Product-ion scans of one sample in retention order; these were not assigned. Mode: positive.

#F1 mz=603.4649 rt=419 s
(81.0707,3%), (95.0864,3%), (249.1491,7%), (303.2326,9%), (317.2494,7%)
(319.2281,4%), (331.2285,4%), (333.2437,9%), (345.2434,4%), (347.2231,3%)
(361.2384,17%), (397.3118,3%), (401.3070,3%), (549.4319,9%), (567.4430,100%)
(568.4467,18%), (584.4421,3%), (585.4534,10%)

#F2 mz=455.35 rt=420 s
(95.0863,24%), (107.0864,18%), (109.1019,16%), (119.0862,31%), (121.1019,18%)
(133.1019,23%), (135.1175,26%), (147.1171,15%), (189.1646,99%), (205.1598,21%)
(207.1753,56%), (215.1442,23%), (229.1596,100%), (230.1632,21%), (231.1758,13%)
(233.1546,59%), (247.1703,34%), (437.3435,26%)

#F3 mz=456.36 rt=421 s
(95.0867,48%), (107.0867,38%), (109.1023,40%), (119.0866,35%), (121.1023,34%)
(133.1022,33%), (135.1179,35%), (163.1493,37%), (177.1652,25%), (189.1653,100%)
(205.1603,44%), (206.1635,31%), (207.1771,44%), (229.1605,66%), (230.1639,36%)
(233.1552,64%), (234.1586,30%), (437.3402,26%)

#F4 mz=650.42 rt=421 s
(95.0865,3%), (107.0866,3%), (109.1023,2%), (117.0344,2%), (121.1023,2%)
(133.1024,1%), (145.0295,19%), (146.0329,2%), (175.1495,2%), (177.0560,100%)
(177.1650,4%), (178.0593,13%), (189.1646,1%), (195.0667,10%), (196.0700,1%)
(203.1809,3%), (205.1603,8%), (206.1639,2%)

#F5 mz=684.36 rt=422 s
(188.0692,12%), (311.1384,17%), (323.1480,9%), (383.1962,44%), (384.1999,13%)
(411.1916,88%), (412.1949,30%), (427.1868,7%), (436.2324,7%), (483.2495,100%)
(484.2529,43%), (511.2449,63%), (512.2482,29%), (583.3030,42%), (584.3054,22%)
(611.2979,30%), (612.3016,16%), (684.3587,36%)

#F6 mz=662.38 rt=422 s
(55.0553,3%), (69.0709,5%), (73.0658,28%), (83.0502,4%), (86.0975,5%)
(120.0818,100%), (121.0852,12%), (145.1233,38%), (146.1266,5%), (168.1395,3%)
(186.1501,5%), (188.1446,60%), (189.1480,13%), (201.1135,26%), (202.1164,4%)
(220.1346,4%), (234.1503,6%), (286.2030,3%)

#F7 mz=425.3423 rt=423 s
(69.0706,38%), (81.0705,39%), (95.0861,100%), (107.0860,85%), (109.1016,90%)
(119.0858,56%), (121.1016,79%), (133.1015,48%), (135.1171,55%), (147.1171,40%)
(159.1174,38%), (161.1327,53%), (163.1483,51%), (175.1485,89%), (187.1485,39%)
(189.1639,43%), (205.1593,42%), (219.1746,100%)

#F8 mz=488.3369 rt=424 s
(67.0550,2%), (81.0705,7%), (93.0700,2%), (95.0861,6%), (107.0860,5%)
(109.1016,4%), (119.0858,2%), (120.0811,100%), (121.0845,5%), (121.1015,2%)
(123.1174,2%), (133.1015,2%), (147.1178,2%), (149.0602,2%), (166.0865,75%)
(167.0898,4%), (175.1483,2%), (217.1592,5%)

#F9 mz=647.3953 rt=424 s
(64.0208,10%), (64.0237,2%), (81.0705,2%), (93.0703,2%), (107.0858,1%)
(117.0340,4%), (133.1011,1%), (135.1173,1%), (145.0286,40%), (146.0316,1%)
(177.0549,100%), (178.0580,5%), (344.2686,2%), (424.3309,3%)

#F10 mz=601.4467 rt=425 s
(249.1485,12%), (301.2166,4%), (303.2321,4%), (317.2120,3%), (319.2264,8%)
(333.2422,14%), (347.2217,9%), (359.2219,3%), (361.2373,17%), (363.2534,4%)
(377.2682,5%), (413.3051,10%), (415.2842,6%), (431.3150,6%), (547.4155,3%)
(565.4252,12%), (583.4358,100%), (584.4391,21%)

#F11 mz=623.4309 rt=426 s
(623.4308,100%)

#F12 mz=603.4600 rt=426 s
(249.1493,11%), (250.1527,9%), (319.2274,4%), (320.2310,6%), (333.2435,7%)
(334.2469,11%), (348.2263,5%), (361.2382,8%), (362.2419,14%), (363.2479,4%)
(378.2730,4%), (414.3096,10%), (416.2878,5%), (432.3202,5%), (566.4310,12%)
(567.4371,7%), (584.4413,100%), (585.4444,40%)

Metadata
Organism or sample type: Euphorbiaceae
MS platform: Q-Exactive Plus
Preparation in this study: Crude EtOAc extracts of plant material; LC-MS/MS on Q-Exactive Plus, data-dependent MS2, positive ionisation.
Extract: ethyl acetate
Material: plant crude extract
Setting: New Caledonia
Method: Q-Exactive Plus, ddMS2, positive mode
Data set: New Caledonian Euphorbiaceae part2
